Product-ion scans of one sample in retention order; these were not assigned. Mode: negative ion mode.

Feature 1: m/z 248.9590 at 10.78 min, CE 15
128.9072 (999)  156.9770 (599)  204.1206 (599)  194.9863 (533)  223.9738 (444)

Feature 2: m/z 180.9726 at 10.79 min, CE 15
109.0154 (999)  154.0381 (999)  142.8771 (700)  98.9366 (555)  119.0481 (518)

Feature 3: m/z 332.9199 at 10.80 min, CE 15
112.9848 (999)  266.1085 (488)  309.0719 (422)  53.0675 (355)  194.8606 (355)  253.2214 (344)  265.1365 (300)  318.9691 (289)  296.8261 (266)  308.1403 (266)

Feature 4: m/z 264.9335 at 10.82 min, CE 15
176.1889 (999)  172.9603 (922)  209.0792 (860)  183.9415 (815)  165.9794 (784)  133.8597 (553)  52.0343 (503)  237.9439 (492)  183.8720 (476)  199.9568 (476)

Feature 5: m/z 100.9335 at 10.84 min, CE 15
85.9069 (999)  83.9327 (721)

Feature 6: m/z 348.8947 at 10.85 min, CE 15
115.1319 (999)  112.9845 (897)  213.9634 (871)  221.1176 (871)  113.9877 (635)  125.9273 (589)  274.0829 (589)  116.9281 (563)  265.1487 (563)  246.8884 (512)

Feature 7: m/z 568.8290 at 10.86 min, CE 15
112.9858 (999)  327.8002 (321)  180.9748 (264)  248.9606 (233)  249.7581 (172)  174.0002 (154)  333.0805 (141)  524.3354 (128)  93.0142 (101)  144.9436 (97)

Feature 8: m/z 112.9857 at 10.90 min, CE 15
99.9264 (999)  58.9777 (631)  98.9962 (545)  99.9839 (409)  52.0139 (363)  72.0266 (340)  96.9101 (318)

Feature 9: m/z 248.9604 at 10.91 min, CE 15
176.9636 (999)  234.1156 (999)  126.0197 (946)  163.9998 (946)  182.0913 (736)

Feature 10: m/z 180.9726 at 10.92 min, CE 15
77.5893 (999)  125.5894 (999)

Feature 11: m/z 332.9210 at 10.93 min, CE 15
112.9861 (999)  219.0280 (833)  224.0123 (500)  183.9465 (469)  223.1690 (257)  282.9639 (257)  116.9302 (212)  145.1785 (212)

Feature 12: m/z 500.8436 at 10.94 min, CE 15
112.9842 (999)  100.9352 (178)  110.9142 (134)  180.9717 (134)  293.7628 (97)  238.9427 (87)  218.9227 (70)  356.0665 (67)  196.9451 (63)  333.1252 (63)

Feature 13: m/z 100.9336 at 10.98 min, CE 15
84.9312 (999)

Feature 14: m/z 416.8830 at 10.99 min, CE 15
112.9869 (999)  159.0291 (630)  100.9365 (553)  118.9424 (338)  136.8955 (277)  123.0445 (273)  105.9305 (230)  358.4294 (230)

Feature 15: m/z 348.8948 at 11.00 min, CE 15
100.9347 (999)  163.0756 (823)  179.1067 (685)  183.0055 (509)  283.2516 (372)  112.9851 (333)  264.0770 (313)  101.0013 (294)  102.9328 (294)

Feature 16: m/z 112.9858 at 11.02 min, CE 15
69.4888 (999)  67.5684 (890)  99.2129 (780)  75.1226 (640)  56.2220 (546)  77.9990 (484)  90.3839 (484)  102.1825 (453)  111.4695 (453)  103.6543 (437)

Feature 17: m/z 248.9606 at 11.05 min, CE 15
122.0325 (999)  97.9469 (767)  181.0470 (681)  172.0487 (659)  213.0067 (636)  169.0286 (431)  208.9458 (431)  188.9784 (386)  223.2053 (318)

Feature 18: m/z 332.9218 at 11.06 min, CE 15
264.0114 (999)  141.0104 (628)  180.9735 (314)  200.8550 (314)  257.1917 (271)  100.9352 (228)

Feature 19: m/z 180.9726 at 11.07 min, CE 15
77.9433 (999)  131.0348 (366)

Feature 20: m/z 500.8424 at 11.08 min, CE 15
112.9858 (999)  255.2373 (106)  248.9601 (96)  225.1491 (81)  350.0389 (74)  113.9900 (66)  251.1237 (54)  440.0673 (49)  136.0415 (47)  96.9219 (44)

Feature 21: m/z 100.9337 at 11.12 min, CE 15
83.9310 (999)

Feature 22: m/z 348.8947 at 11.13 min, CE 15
112.9862 (999)  136.8881 (920)  247.1689 (748)  237.0515 (661)  145.9143 (633)  284.2642 (604)  109.9331 (518)  304.1129 (489)  95.9541 (431)

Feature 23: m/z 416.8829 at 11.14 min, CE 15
112.9865 (999)  326.0283 (814)  351.2270 (814)  150.9207 (357)  306.8475 (285)  93.0338 (241)  89.0251 (237)  281.8330 (214)  360.0674 (214)

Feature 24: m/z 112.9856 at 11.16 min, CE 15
90.8067 (999)  96.4124 (979)  59.2490 (787)  71.3308 (615)  61.7892 (596)  64.3374 (596)  88.6455 (596)  50.5813 (591)  55.7721 (557)  57.3004 (519)

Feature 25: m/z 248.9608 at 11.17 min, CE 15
146.0358 (999)  121.0639 (904)  204.1057 (904)  100.9330 (761)  133.9360 (761)  150.9978 (761)  181.0482 (714)  218.9371 (714)  180.2346 (666)

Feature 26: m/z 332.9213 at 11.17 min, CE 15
150.9884 (999)  192.1097 (843)  189.0524 (840)  164.9586 (687)  112.9881 (656)  112.9819 (557)  97.0297 (468)  198.8640 (468)

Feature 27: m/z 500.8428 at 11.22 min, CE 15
112.9851 (999)  447.6713 (283)  215.7881 (271)  367.2548 (271)  100.9339 (235)  112.9885 (227)  196.8656 (187)  414.1349 (187)  197.0591 (126)  370.9591 (126)

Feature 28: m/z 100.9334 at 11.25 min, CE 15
52.9221 (999)  76.9465 (909)

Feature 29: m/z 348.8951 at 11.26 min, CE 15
112.9858 (999)  218.9868 (228)  100.9351 (221)  300.8228 (166)  191.0372 (135)  197.8360 (129)  272.8594 (105)

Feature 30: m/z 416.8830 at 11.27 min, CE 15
112.9864 (999)  139.0005 (687)  315.2485 (578)  160.0386 (500)  338.0500 (453)  283.8947 (437)  265.1465 (343)  215.0520 (312)  239.1651 (297)  113.0554 (234)

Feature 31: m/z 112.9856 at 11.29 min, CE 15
93.0216 (999)  80.9626 (969)  87.0538 (962)  106.9499 (878)  87.8942 (870)  63.0210 (787)  51.9054 (696)

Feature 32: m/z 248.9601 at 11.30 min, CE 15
106.0416 (999)  231.8821 (434)

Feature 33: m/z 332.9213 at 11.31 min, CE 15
112.9867 (999)  272.0875 (550)  266.0542 (530)  133.0645 (488)  187.0699 (387)  228.9623 (387)  225.0429 (367)  191.0161 (347)  132.9888 (346)  253.0474 (326)

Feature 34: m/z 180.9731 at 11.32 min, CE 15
107.9569 (999)

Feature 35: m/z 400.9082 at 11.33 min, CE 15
113.9899 (999)  112.9853 (844)  165.0078 (464)  114.9370 (366)  241.9639 (366)  95.8615 (349)  78.9197 (324)  228.9113 (253)  319.1914 (239)  355.2489 (225)

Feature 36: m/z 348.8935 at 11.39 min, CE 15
194.9800 (999)  112.9900 (500)  100.9321 (482)  227.9945 (465)  112.0109 (293)  180.0097 (276)  181.0009 (276)  271.9264 (276)  94.9158 (258)  221.0629 (258)

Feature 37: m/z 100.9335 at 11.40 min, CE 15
83.9296 (999)  100.9330 (999)

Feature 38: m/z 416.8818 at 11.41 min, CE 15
112.9855 (999)  121.0301 (681)  374.2455 (636)  180.9715 (500)  184.8521 (431)  317.8765 (431)  110.8949 (340)  123.0807 (340)  317.9769 (340)

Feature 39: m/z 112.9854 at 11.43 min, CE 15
103.0958 (999)  102.1008 (291)  55.8912 (265)  80.0251 (241)  103.8840 (208)  83.0871 (200)  50.0396 (158)  58.0817 (158)  96.1098 (158)  105.9597 (158)

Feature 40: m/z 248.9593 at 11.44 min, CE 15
123.9856 (999)  159.7646 (471)  112.9839 (440)  85.0043 (300)

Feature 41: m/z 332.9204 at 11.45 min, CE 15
112.9859 (999)  266.0561 (948)  112.9820 (774)  293.1140 (686)  116.9263 (605)  225.0358 (585)  291.1523 (544)  281.0776 (524)  165.0410 (402)  160.8938 (323)

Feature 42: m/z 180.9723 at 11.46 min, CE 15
70.5682 (999)

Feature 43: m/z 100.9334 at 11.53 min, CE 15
100.9341 (999)  72.2542 (782)  61.8430 (736)

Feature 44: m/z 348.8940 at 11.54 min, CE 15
112.9836 (999)  220.9769 (657)  199.1356 (328)  113.4142 (314)

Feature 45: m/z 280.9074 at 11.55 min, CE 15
182.0469 (999)  265.0703 (799)  195.0672 (559)

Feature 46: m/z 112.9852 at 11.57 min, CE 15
72.9101 (999)  99.9255 (838)  104.9098 (829)  72.0788 (593)  74.0787 (559)

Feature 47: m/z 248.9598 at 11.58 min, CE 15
112.9882 (999)  183.0819 (922)  207.1399 (475)  175.9567 (425)  121.0286 (375)  182.0676 (375)

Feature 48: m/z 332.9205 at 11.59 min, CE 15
112.9849 (999)  100.9354 (878)  205.0620 (736)  176.9796 (634)  205.1198 (491)  96.9604 (470)

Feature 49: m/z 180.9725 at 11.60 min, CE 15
99.0195 (999)

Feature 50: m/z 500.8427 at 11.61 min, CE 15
112.9859 (999)  365.2414 (176)  196.8682 (163)  144.9221 (130)  302.8800 (130)  206.8974 (125)  157.0351 (117)  233.9409 (117)  488.2117 (113)  265.9468 (96)

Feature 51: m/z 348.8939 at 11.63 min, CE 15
112.9860 (999)  288.2023 (671)  268.0229 (614)  320.7772 (414)  309.0986 (371)  321.0891 (342)  100.9345 (271)  116.9287 (271)  101.9318 (228)

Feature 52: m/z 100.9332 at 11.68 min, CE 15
97.3274 (999)  53.9055 (615)  74.1775 (577)

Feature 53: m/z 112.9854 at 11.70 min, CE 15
59.9240 (999)  82.9064 (976)  83.9407 (674)  95.0390 (534)  99.9255 (534)  105.8618 (488)  92.0672 (372)  53.0141 (349)  58.9510 (344)

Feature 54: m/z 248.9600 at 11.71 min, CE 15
141.8431 (999)  197.8326 (827)  169.0391 (792)  191.1086 (586)  236.1228 (551)

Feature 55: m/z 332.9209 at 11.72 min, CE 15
223.1682 (999)  112.9818 (874)  72.1056 (500)  290.0900 (475)  172.9973 (400)  302.1063 (375)

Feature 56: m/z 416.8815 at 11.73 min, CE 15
112.9845 (999)  112.9883 (829)  119.0494 (745)  202.0459 (596)  113.9881 (583)  253.0225 (556)  325.3276 (515)  113.1234 (461)  287.1822 (447)  136.8930 (271)

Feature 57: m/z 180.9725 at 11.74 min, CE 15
140.9395 (999)  94.0401 (895)  92.9018 (522)

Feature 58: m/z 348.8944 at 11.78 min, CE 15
96.9755 (999)  99.9275 (775)  305.0837 (775)  166.0424 (711)  217.9985 (614)  219.0453 (581)  170.0041 (484)

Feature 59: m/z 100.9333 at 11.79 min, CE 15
100.1189 (999)  99.9247 (730)  100.9024 (576)

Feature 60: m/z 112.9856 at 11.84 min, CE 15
100.7124 (999)  67.9231 (931)  86.1122 (840)  108.2619 (817)  70.6553 (795)  86.7592 (772)  94.1612 (680)  52.7532 (477)  80.8572 (453)  84.1755 (453)

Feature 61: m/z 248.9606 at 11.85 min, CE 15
153.0273 (999)  218.0828 (908)  109.9835 (878)  138.9378 (605)  123.9499 (575)  209.9274 (575)  134.1579 (454)  205.9396 (454)

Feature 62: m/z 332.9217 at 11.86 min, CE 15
125.9293 (999)  112.9868 (839)  209.0033 (759)  199.8498 (599)  273.9916 (559)

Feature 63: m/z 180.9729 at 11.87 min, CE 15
100.9335 (999)  52.8379 (930)  123.0099 (723)  119.0497 (586)  156.3462 (544)

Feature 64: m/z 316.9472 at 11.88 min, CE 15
186.0344 (999)  99.9258 (905)  272.1509 (812)  229.0918 (718)  204.9499 (624)  261.0818 (624)  77.0401 (531)  96.9597 (500)  104.9554 (500)  100.9317 (468)

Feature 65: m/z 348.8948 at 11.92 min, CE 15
112.9841 (999)  200.0348 (805)  283.2286 (638)  131.1436 (611)  148.9191 (611)  124.9869 (527)  100.9324 (444)

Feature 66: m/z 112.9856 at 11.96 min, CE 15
104.9333 (999)  71.8780 (982)  76.9498 (827)  82.9189 (740)  83.9946 (413)  72.0597 (362)  95.9067 (362)  80.0403 (293)  63.0265 (276)  83.9337 (258)

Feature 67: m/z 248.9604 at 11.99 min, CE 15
61.8994 (999)  235.1253 (999)  203.9530 (773)  210.0917 (555)

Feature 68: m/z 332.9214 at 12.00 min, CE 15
265.0496 (999)  151.0343 (397)  234.0559 (338)  112.9868 (323)  270.7422 (220)

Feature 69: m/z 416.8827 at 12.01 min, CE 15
112.9860 (999)  293.2165 (279)  112.9823 (230)  170.0502 (215)  136.8949 (165)  341.1004 (143)  129.0538 (136)  170.9905 (129)  370.8569 (129)  204.0638 (114)

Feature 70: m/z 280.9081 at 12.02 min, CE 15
124.9696 (999)  161.9474 (962)  96.9593 (888)  213.1101 (814)  126.9958 (629)

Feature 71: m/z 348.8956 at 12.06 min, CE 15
112.9874 (999)  279.1586 (318)  336.1612 (272)  128.9586 (271)  145.0339 (227)  101.9338 (218)  280.9928 (191)  280.9724 (173)  135.0451 (154)  114.9917 (150)

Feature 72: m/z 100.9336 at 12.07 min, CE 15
83.9872 (999)

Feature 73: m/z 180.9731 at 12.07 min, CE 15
140.5242 (999)  51.2134 (838)  94.9588 (483)

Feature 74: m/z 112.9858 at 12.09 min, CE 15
97.8950 (999)  104.0187 (642)  64.9713 (571)  78.0461 (535)

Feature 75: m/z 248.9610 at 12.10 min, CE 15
180.9845 (999)  100.9314 (880)  138.9343 (833)  120.0250 (595)  106.0437 (547)

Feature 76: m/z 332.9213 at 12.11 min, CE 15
129.0205 (999)  291.0977 (638)  159.0193 (527)  295.0047 (527)  180.9723 (500)

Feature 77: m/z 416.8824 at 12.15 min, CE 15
112.9852 (999)  61.9886 (177)  167.0371 (166)  136.9101 (144)  176.9724 (132)  359.1350 (121)  346.9888 (105)  407.1848 (105)  383.9072 (94)

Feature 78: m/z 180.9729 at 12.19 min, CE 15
83.0278 (999)  157.0507 (719)

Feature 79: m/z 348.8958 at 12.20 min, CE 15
96.9577 (999)  116.9291 (939)  310.9860 (666)  100.9300 (575)  321.0516 (575)  113.9913 (515)  99.0430 (454)  158.0679 (454)  262.9912 (424)

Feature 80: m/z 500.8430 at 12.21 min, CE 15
112.9862 (999)  265.7550 (73)  100.9335 (66)  226.0988 (66)  239.8824 (44)  249.9456 (44)  180.9736 (37)  253.0659 (37)

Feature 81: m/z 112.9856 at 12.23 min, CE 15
99.9259 (999)  111.1486 (856)  97.9660 (785)  50.9230 (678)  55.9522 (678)  94.0901 (571)

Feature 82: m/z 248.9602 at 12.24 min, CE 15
145.7960 (999)  99.9247 (868)  109.0302 (695)  207.1388 (695)

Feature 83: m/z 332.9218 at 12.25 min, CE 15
160.2059 (999)  295.0531 (725)  127.1377 (723)  92.9946 (532)  276.0671 (338)  112.9858 (306)  165.0220 (258)  215.0662 (242)  313.9983 (226)

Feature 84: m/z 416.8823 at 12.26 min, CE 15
112.9853 (999)  259.0337 (198)  101.9325 (187)  194.9930 (137)  213.1489 (137)  175.0379 (132)  183.0194 (126)  278.0395 (126)  247.0963 (121)  119.8992 (99)

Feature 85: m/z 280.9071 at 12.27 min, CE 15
218.8842 (999)  264.0905 (646)  98.9196 (500)  111.9124 (500)  265.1477 (411)

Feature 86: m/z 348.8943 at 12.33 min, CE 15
239.0771 (999)  216.0278 (840)  335.0525 (545)  222.0399 (522)  112.9888 (477)  119.0497 (477)  225.0892 (431)  251.1856 (431)  85.9822 (375)

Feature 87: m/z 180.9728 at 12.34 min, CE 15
147.4145 (999)  153.3839 (465)  119.0508 (372)

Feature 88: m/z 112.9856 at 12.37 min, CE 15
83.0081 (999)  95.0691 (812)  77.1059 (770)  99.9269 (520)  80.0663 (458)  58.0419 (395)

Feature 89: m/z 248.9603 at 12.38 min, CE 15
234.1148 (999)  83.0088 (712)  98.0250 (569)  120.9991 (459)  235.1167 (443)

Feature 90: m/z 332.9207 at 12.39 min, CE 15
112.9868 (999)  255.0599 (815)  265.1457 (599)  98.9396 (538)  218.0472 (415)  114.9920 (323)  159.8944 (230)

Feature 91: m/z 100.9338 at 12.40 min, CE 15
99.9269 (999)  100.9313 (899)

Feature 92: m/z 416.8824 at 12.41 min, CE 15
112.9854 (999)  114.0454 (519)  107.9278 (350)  129.9757 (249)  270.9483 (200)  195.0265 (160)  341.1073 (150)

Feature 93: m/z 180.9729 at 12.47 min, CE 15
52.9053 (999)  149.0567 (518)  99.9260 (445)  107.9537 (373)

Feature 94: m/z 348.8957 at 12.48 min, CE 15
112.9872 (999)  113.0024 (542)  294.0894 (356)  236.0580 (322)  269.0417 (305)  291.0558 (271)  80.0880 (254)

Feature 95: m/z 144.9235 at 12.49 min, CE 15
99.9279 (999)

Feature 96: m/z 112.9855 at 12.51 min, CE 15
97.9338 (999)  70.0657 (912)  72.9558 (760)  88.0910 (739)  83.9357 (586)  82.9672 (565)  56.0729 (500)  82.8942 (413)  62.8948 (369)  99.9243 (369)

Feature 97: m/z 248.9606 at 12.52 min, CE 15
158.0452 (999)  214.1136 (820)  157.0517 (749)  177.9451 (745)  189.9720 (606)

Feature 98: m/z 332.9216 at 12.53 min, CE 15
265.0488 (999)  112.9842 (796)  307.7630 (774)  280.1258 (483)

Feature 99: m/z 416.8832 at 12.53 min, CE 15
112.9863 (999)  155.8856 (212)  338.7224 (120)  136.8931 (106)  128.0314 (97)  84.9904 (87)  375.2466 (78)  84.0210 (74)  92.9041 (74)  113.0597 (74)

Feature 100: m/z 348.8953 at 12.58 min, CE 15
112.9854 (999)  300.7569 (169)  196.0148 (162)  96.9606 (145)  205.0498 (127)  278.0919 (113)  69.0989 (106)

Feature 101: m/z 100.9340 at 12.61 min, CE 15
99.9278 (999)  100.8072 (595)

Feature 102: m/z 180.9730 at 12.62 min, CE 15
119.0494 (999)  113.0143 (649)

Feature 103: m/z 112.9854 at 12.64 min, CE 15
99.9257 (999)  88.1043 (975)  71.0702 (553)  90.0760 (487)  97.9022 (463)  53.8926 (433)  81.9177 (414)  69.8910 (341)

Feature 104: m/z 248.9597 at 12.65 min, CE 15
83.4855 (999)  109.3204 (726)  58.8162 (527)  176.5411 (509)  107.6346 (382)  68.3766 (272)  147.4019 (272)  165.3678 (272)  203.1052 (272)

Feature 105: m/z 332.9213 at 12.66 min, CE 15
112.9864 (999)  167.0356 (454)  149.0229 (443)  294.1220 (431)  235.0061 (307)  243.0795 (250)  293.9934 (193)  97.0649 (182)  252.9228 (182)  288.0531 (170)

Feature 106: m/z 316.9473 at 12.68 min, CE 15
214.0306 (999)  99.9298 (972)  132.0550 (972)  183.1413 (891)  156.0569 (837)  182.0719 (620)  289.9938 (540)  112.9874 (513)  191.9531 (513)  247.0503 (459)

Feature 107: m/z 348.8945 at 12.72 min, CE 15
288.7127 (999)  99.9235 (743)  267.1712 (743)  144.9255 (581)  224.2138 (511)  281.9933 (511)  142.0950 (488)  223.1695 (395)

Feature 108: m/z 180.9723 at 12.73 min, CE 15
140.9397 (999)  101.3028 (690)

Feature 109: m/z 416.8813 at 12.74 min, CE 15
112.9857 (999)  97.9318 (691)  384.3408 (658)  200.1302 (607)  224.8286 (557)  113.9879 (523)  374.2377 (523)  271.1107 (506)  292.0151 (472)  100.9378 (436)

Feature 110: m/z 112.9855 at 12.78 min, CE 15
60.0693 (999)  72.0671 (500)  83.0632 (484)  64.9915 (315)  78.0105 (227)  105.8465 (227)

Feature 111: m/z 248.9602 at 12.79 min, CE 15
234.1153 (999)  62.0883 (613)  161.0606 (545)  232.9358 (431)

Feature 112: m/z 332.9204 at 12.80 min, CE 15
266.0504 (999)  136.8946 (807)  249.1101 (807)  140.8982 (766)  60.0349 (730)  306.0929 (692)  318.0231 (692)  152.0360 (653)  112.9876 (615)

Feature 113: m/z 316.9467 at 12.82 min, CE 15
96.9597 (999)  232.9828 (648)  251.1231 (594)  146.0090 (432)  237.1101 (432)  194.7978 (405)  240.0812 (405)

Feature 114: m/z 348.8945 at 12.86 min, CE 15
112.9838 (999)  96.9606 (599)  317.1763 (493)  305.1917 (466)  100.9334 (453)  97.0260 (253)  345.7180 (253)  116.9289 (247)  265.1075 (226)  92.9041 (213)

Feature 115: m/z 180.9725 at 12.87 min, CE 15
55.8043 (999)  99.9278 (621)  93.3207 (559)  91.9609 (540)

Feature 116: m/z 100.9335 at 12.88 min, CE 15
83.9324 (999)

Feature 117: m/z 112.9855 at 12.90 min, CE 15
80.8830 (999)  54.9924 (695)  81.0831 (608)  89.9120 (586)  99.9256 (391)  62.0184 (369)  93.9833 (326)  84.0614 (325)

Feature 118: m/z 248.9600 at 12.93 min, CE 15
212.9445 (999)  195.2340 (860)  170.0580 (805)  112.9857 (638)  231.1318 (638)  106.9649 (611)  133.0769 (555)  162.9361 (555)  99.9257 (461)  203.9743 (444)

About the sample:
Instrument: Waters SYNAPT G2-S
